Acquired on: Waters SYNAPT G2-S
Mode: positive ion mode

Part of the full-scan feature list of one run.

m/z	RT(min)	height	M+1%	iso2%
685.200	13.35	4.0e2	-	-
115.400	13.37	4.1e2	-	-
117.812	13.37	3.8e2	-	-
115.385	13.37	3.4e2	-	-
182.175	13.37	2.8e2	-	-
115.884	13.39	4.4e2	-	-
182.627	13.41	4.5e2	-	-
182.533	13.41	4.1e2	-	-
115.580	13.41	4.1e2	-	-
182.666	13.41	4.0e2	-	-
182.895	13.41	3.7e2	-	-
182.846	13.42	4.2e2	-	-
115.315	13.42	3.8e2	-	-
182.579	13.42	3.8e2	-	-
115.818	13.44	4.5e2	-	-
115.600	13.44	4.1e2	-	-
182.259	13.44	3.3e2	-	-
686.193	13.44	3.1e2	-	-
117.944	13.47	4.2e2	-	-
114.067	13.47	4.1e2	-	-
182.558	13.47	3.8e2	-	-
182.138	13.47	3.7e2	-	-
182.115	13.47	3.6e2	-	-
182.201	13.49	4.4e2	-	-
182.183	13.49	3.5e2	-	-
114.093	13.50	3.8e2	-	-
115.327	13.52	4.0e2	-	-
182.232	13.52	3.5e2	-	-
759.217	13.52	2.5e2	-	-
182.479	13.54	4.3e2	-	-
182.782	13.55	3.5e2	-	-
115.914	13.55	2.9e2	-	-
182.491	13.55	2.5e2	-	-
182.797	13.57	4.7e2	-	-
182.189	13.57	3.0e2	-	-
115.654	13.59	4.4e2	-	-
115.281	13.59	4.0e2	-	-
118.316	13.59	3.8e2	-	-
120.573	13.59	3.0e2	-	-
182.768	13.61	4.3e2	-	-
182.745	13.61	4.1e2	-	-
182.124	13.61	3.2e2	-	-
182.520	13.61	2.9e2	-	-
130.088	13.61	2.3e2	-	-
115.679	13.62	4.6e2	-	-
115.605	13.62	4.5e2	-	-
115.858	13.62	4.3e2	-	-
115.288	13.62	4.3e2	-	-
115.930	13.62	3.7e2	-	-
118.282	13.62	3.5e2	-	-
115.248	13.64	4.3e2	-	-
115.785	13.64	4.0e2	-	-
115.715	13.64	3.9e2	-	-
115.842	13.64	3.2e2	-	-
115.910	13.66	4.4e2	-	-
182.795	13.66	3.8e2	-	-
115.261	13.66	3.3e2	-	-
115.472	13.66	2.4e2	-	-
115.646	13.67	4.5e2	-	-
125.025	13.67	3.2e2	-	-
143.030	13.69	3.0e2	-	-
182.699	13.71	4.3e2	-	-
115.364	13.71	2.8e2	-	-
180.975	13.74	3.1e2	-	-
182.753	13.74	2.6e2	-	-
136.931	13.74	2.5e2	-	-
218.932	13.74	1.9e2	-	-
115.353	13.75	3.1e2	-	-
161.980	13.77	2.6e2	-	-
281.049	13.79	2.5e2	-	-
120.954	13.79	2.0e2	-	-
208.169	13.81	3.0e2	-	-
240.233	13.82	2.7e2	-	-
212.090	13.82	2.3e2	-	-
315.083	13.84	4.2e2	-	-
196.877	13.84	1.5e2	-	-
687.200	13.86	3.9e2	-	-
381.146	13.86	3.4e2	-	-
348.324	13.86	3.2e2	-	-
401.120	13.86	2.6e2	-	-
836.246	13.86	2.0e2	-	-
194.118	13.87	2.4e2	-	-
228.087	13.87	2.1e2	-	-
326.382	13.87	1.2e2	-	-
254.102	13.89	4.5e2	-	-
459.473	13.89	3.4e2	-	-
459.194	13.89	2.6e2	-	-
227.109	13.89	2.4e2	-	-
335.342	13.89	2.1e2	-	-
253.154	13.89	2.1e2	-	-
227.114	13.91	2.1e2	-	-
346.310	13.91	1.7e2	-	-
688.197	13.91	1.3e2	-	-
837.226	13.93	2.1e2	-	-
611.187	13.94	3.0e2	-	-
138.055	13.94	2.9e2	-	-
255.132	13.94	2.6e2	-	-
415.034	13.94	1.4e2	-	-
217.105	13.94	1.3e2	-	-
194.153	13.96	2.7e2	-	-
212.236	13.98	4.4e2	-	-
241.271	13.98	4.0e2	-	-
165.114	13.98	1.3e2	-	-
175.119	13.98	1.2e2	-	-
686.205	14.01	4.2e2	-	-
306.306	14.01	4.0e2	-	-
181.169	14.01	1.6e2	-	-
187.125	14.02	1.6e2	-	-
230.248	14.02	1.4e2	-	-
335.339	14.04	2.0e2	-	-
199.179	14.04	1.4e2	-	-
299.145	14.07	2.0e2	-	-
212.849	14.13	1.9e2	-	-
170.128	14.13	1.3e2	-	-
761.227	14.14	2.3e2	-	-
111.091	14.16	2.0e2	-	-
388.388	14.16	1.2e2	-	-
208.170	14.18	4.7e2	-	-
688.202	14.18	2.3e2	-	-
169.132	14.18	1.6e2	-	-
143.029	14.18	1.5e2	-	-
687.187	14.18	1.3e2	-	-
542.559	14.19	1.9e2	-	-
149.025	14.19	1.8e2	-	-
841.667	14.21	1.9e2	-	-
280.098	14.21	1.7e2	-	-
230.245	14.21	1.3e2	-	-
752.225	14.23	1.6e2	-	-
375.098	14.23	1.4e2	-	-
753.218	14.23	1.2e2	-	-
459.476	14.25	3.1e2	-	-
820.728	14.25	1.3e2	-	-
355.067	14.27	2.4e2	-	-
171.148	14.27	2.4e2	-	-
268.298	14.27	2.4e2	-	-
815.650	14.27	2.4e2	-	-
803.645	14.27	1.8e2	-	-
212.852	14.27	1.7e2	-	-
429.238	14.27	1.5e2	-	-
182.191	14.27	1.4e2	-	-
844.681	14.27	1.4e2	-	-
822.749	14.29	3.5e2	-	-
808.736	14.29	1.7e2	-	-
570.594	14.31	4.6e2	35	-
281.047	14.31	1.6e2	-	-
845.688	14.33	1.6e2	69	-
258.279	14.34	2.4e2	-	-
823.751	14.34	1.6e2	-	-
834.752	14.34	1.3e2	78	-
148.087	14.36	1.4e2	-	-
780.698	14.36	1.2e2	-	-
817.662	14.38	2.6e2	-	-
836.761	14.38	1.9e2	-	-
848.769	14.38	1.5e2	79	-
571.603	14.38	1.2e2	-	-
836.774	14.39	1.8e2	-	-
836.226	14.39	1.6e2	-	-
810.745	14.39	1.6e2	-	-
824.751	14.39	1.3e2	-	-
796.735	14.41	2.2e2	-	-
570.598	14.41	1.8e2	-	-
831.679	14.43	1.7e2	-	-
173.077	14.43	1.6e2	-	-
181.169	14.45	1.5e2	-	-
843.685	14.45	1.5e2	-	-
280.098	14.45	1.3e2	-	-
522.599	14.46	2.6e2	-	-
612.165	14.48	1.3e2	-	-
354.282	14.51	2.7e2	-	-
824.764	14.51	2.6e2	-	-
196.878	14.51	1.5e2	-	-
705.129	14.51	1.4e2	-	-
551.499	14.51	1.4e2	-	-
362.365	14.54	3.1e2	-	-
834.223	14.54	2.8e2	-	-
688.192	14.54	2.4e2	-	-
298.148	14.54	1.9e2	-	-
663.450	14.54	1.3e2	-	-
710.200	14.56	4.5e2	-	-
838.782	14.56	1.3e2	-	-
611.172	14.58	3.9e2	-	-
711.207	14.58	3.5e2	-	-
130.159	14.58	1.7e2	-	-
150.112	14.58	1.3e2	-	-
552.631	14.59	2.3e2	-	-
165.114	14.59	2.1e2	-	-
439.170	14.59	2.0e2	-	-
209.152	14.59	1.4e2	-	-
214.252	14.59	1.3e2	-	-
612.190	14.61	2.8e2	-	-
800.247	14.61	1.5e2	-	-
242.282	14.61	1.4e2	-	-
187.124	14.61	1.4e2	-	-
209.171	14.61	1.3e2	-	-
415.034	14.61	1.3e2	-	-
166.098	14.63	1.7e2	-	-
210.186	14.63	1.3e2	-	-
273.167	14.65	1.4e2	-	-
731.131	14.66	2.0e2	61	-
681.493	14.66	1.4e2	-	-
570.589	14.66	1.3e2	-	-
241.272	14.68	2.6e2	-	-
209.157	14.70	2.0e2	-	-
487.502	14.71	3.4e2	-	-
731.138	14.71	1.7e2	-	-
194.152	14.73	2.5e2	-	-
834.250	14.73	2.3e2	-	-
175.133	14.73	2.3e2	-	-
149.024	14.73	2.2e2	-	-
663.450	14.73	1.2e2	-	-
762.228	14.75	2.5e2	-	-
836.237	14.75	2.4e2	-	-
705.129	14.75	1.3e2	-	-
613.179	14.77	4.5e2	-	-
762.213	14.77	3.0e2	-	-
354.286	14.77	3.0e2	-	-
169.135	14.77	2.5e2	-	-
148.087	14.77	1.5e2	-	-
712.216	14.78	1.6e2	-	-
615.955	14.81	1.6e2	-	-
174.089	14.81	1.3e2	-	-
781.151	14.81	1.3e2	-	-
217.104	14.83	3.0e2	-	-
687.186	14.83	1.8e2	-	-
538.158	14.83	1.7e2	-	-
354.278	14.83	1.3e2	-	-
359.239	14.85	1.4e2	-	-
747.526	14.85	1.4e2	-	-
799.238	14.86	1.8e2	-	-
625.309	14.86	1.4e2	-	-
686.186	14.88	3.4e2	-	-
242.283	14.88	1.8e2	-	-
637.468	14.88	1.4e2	-	-
310.198	14.88	1.4e2	-	-
210.185	14.88	1.2e2	-	-
418.245	14.88	1.2e2	-	-
326.378	14.90	2.5e2	-	-
129.102	14.90	1.8e2	-	-
335.337	14.90	1.6e2	-	-
143.030	14.90	1.3e2	-	-
280.098	14.91	2.1e2	-	-
335.342	14.91	1.9e2	-	-
209.175	14.91	1.8e2	-	-
779.151	14.91	1.6e2	-	-
271.163	14.91	1.6e2	-	-
763.216	14.91	1.2e2	-	-
753.204	14.93	1.4e2	-	-
346.346	14.93	1.4e2	-	-
306.299	14.93	1.3e2	-	-
230.137	14.95	2.4e2	-	-
614.178	14.95	1.9e2	-	-
515.528	14.97	2.6e2	-	-
415.036	14.97	1.3e2	-	-
551.630	14.98	3.5e2	-	-
213.113	14.98	1.4e2	-	-
166.097	14.98	1.4e2	-	-
751.237	15.00	3.5e2	-	-
401.216	15.00	1.6e2	-	-
230.247	15.02	2.3e2	-	-
280.093	15.02	2.1e2	-	-
189.113	15.02	1.2e2	-	-
125.071	15.02	1.2e2	-	-
268.298	15.08	4.4e2	29	-
281.050	15.08	2.6e2	-	-
538.161	15.08	2.4e2	-	-
209.170	15.08	2.3e2	-	-
273.167	15.08	1.4e2	-	-
611.174	15.10	3.7e2	-	-
688.204	15.10	1.9e2	-	-
339.374	15.10	1.8e2	-	-
645.459	15.10	1.6e2	-	-
332.358	15.10	1.6e2	-	-
162.899	15.10	1.2e2	-	-
213.116	15.10	1.2e2	-	-
752.230	15.13	3.1e2	-	-
399.247	15.13	2.6e2	-	-
536.153	15.13	1.2e2	-	-
761.210	15.15	4.4e2	-	-
212.236	15.15	4.0e2	-	-
368.421	15.15	1.4e2	-	-
799.246	15.17	2.0e2	-	-
107.061	15.17	1.8e2	-	-
519.133	15.17	1.5e2	-	-
526.426	15.18	1.4e2	-	-
762.214	15.20	2.5e2	40	-
199.180	15.20	2.0e2	-	-
359.239	15.20	1.7e2	-	-
174.091	15.20	1.6e2	-	-
354.284	15.22	3.4e2	-	-
111.091	15.22	1.8e2	-	-
613.171	15.22	1.7e2	-	-
341.016	15.23	1.3e2	-	-
665.581	15.23	1.2e2	-	-
800.249	15.25	1.6e2	-	-
781.150	15.25	1.6e2	-	-
540.445	15.25	1.2e2	-	-
570.457	15.27	1.8e2	-	-
230.139	15.29	4.6e2	-	-
165.113	15.29	2.6e2	-	-
688.195	15.29	2.4e2	-	-
181.169	15.29	2.3e2	-	-
355.285	15.29	1.2e2	-	-
537.164	15.30	2.8e2	-	-
835.233	15.30	2.8e2	-	-
335.342	15.30	2.0e2	-	-
339.369	15.30	1.4e2	-	-
516.541	15.32	1.9e2	-	-
429.085	15.32	1.6e2	-	-
693.176	15.35	3.0e2	-	-
762.223	15.35	2.3e2	-	-
439.174	15.35	1.7e2	-	-
348.323	15.37	2.7e2	-	-
242.283	15.37	1.3e2	-	-
399.251	15.38	2.3e2	-	-
280.097	15.38	2.1e2	-	-
149.024	15.40	2.0e2	-	-
439.170	15.40	1.9e2	-	-
126.055	15.40	1.6e2	-	-
240.231	15.40	1.3e2	-	-
175.132	15.42	2.4e2	-	-
209.152	15.42	2.0e2	-	-
663.450	15.42	1.8e2	-	-
693.166	15.42	1.3e2	-	-
715.158	15.42	1.3e2	-	-
209.164	15.42	1.3e2	-	-
167.155	15.42	1.3e2	-	-
800.238	15.43	2.9e2	-	-
139.915	15.43	1.8e2	-	-
125.107	15.45	1.6e2	-	-
460.479	15.45	1.4e2	-	-
125.071	15.45	1.3e2	-	-
210.159	15.45	1.2e2	-	-
612.186	15.47	3.8e2	-	-
226.180	15.47	3.4e2	-	-
688.203	15.47	2.1e2	-	-
209.172	15.47	1.7e2	-	-
170.128	15.47	1.3e2	-	-
182.190	15.49	2.8e2	-	-
751.238	15.49	2.3e2	-	-
213.115	15.50	1.3e2	-	-
348.325	15.52	3.2e2	-	-
332.304	15.52	2.0e2	-	-
711.205	15.54	3.2e2	-	-
241.268	15.54	2.2e2	-	-
273.165	15.54	2.2e2	-	-
148.087	15.54	1.4e2	-	-
112.896	15.55	2.5e2	-	-
836.235	15.55	1.9e2	-	-
801.243	15.55	1.7e2	68	-
658.511	15.55	1.4e2	-	-
212.237	15.57	4.4e2	-	-
175.133	15.57	3.1e2	-	-
781.142	15.57	2.0e2	-	-
752.222	15.57	2.0e2	-	-
538.163	15.57	1.8e2	-	-
189.113	15.57	1.7e2	-	-
346.307	15.62	2.0e2	-	-
312.362	15.62	1.4e2	-	-
460.475	15.62	1.2e2	-	-
375.216	15.63	2.7e2	-	-
663.453	15.63	2.1e2	-	-
614.479	15.63	1.4e2	-	-
780.140	15.63	1.4e2	-	-
346.345	15.65	1.5e2	-	-
613.172	15.65	1.2e2	-	-
694.179	15.67	1.7e2	-	-
310.202	15.67	1.4e2	-	-
613.182	15.69	2.8e2	-	-
360.339	15.69	1.2e2	-	-
160.901	15.70	4.2e2	-	-
799.241	15.70	3.2e2	-	-
752.234	15.70	3.1e2	-	-
368.425	15.70	2.0e2	-	-
753.209	15.70	1.5e2	-	-
832.257	15.70	1.3e2	-	-
171.148	15.72	3.2e2	-	-
429.238	15.72	2.6e2	-	-
281.054	15.72	1.2e2	-	-
762.217	15.75	2.8e2	-	-
156.065	15.75	2.1e2	-	-
271.165	15.75	1.8e2	-	-
376.215	15.75	1.7e2	-	-
688.206	15.75	1.5e2	-	-
326.376	15.77	4.0e2	-	-
125.071	15.77	1.9e2	-	-
170.131	15.77	1.9e2	-	-
593.437	15.77	1.4e2	-	-
834.226	15.79	3.9e2	-	-
346.309	15.79	2.6e2	-	-
399.247	15.79	2.1e2	-	-
240.232	15.79	1.6e2	-	-
538.165	15.79	1.3e2	-	-
570.595	15.81	2.4e2	-	-
209.171	15.81	1.7e2	-	-
516.542	15.81	1.7e2	-	-
112.112	15.81	1.4e2	-	-
231.124	15.81	1.4e2	-	-
550.618	15.82	3.5e2	-	-
335.341	15.82	2.1e2	-	-
241.275	15.82	2.0e2	-	-
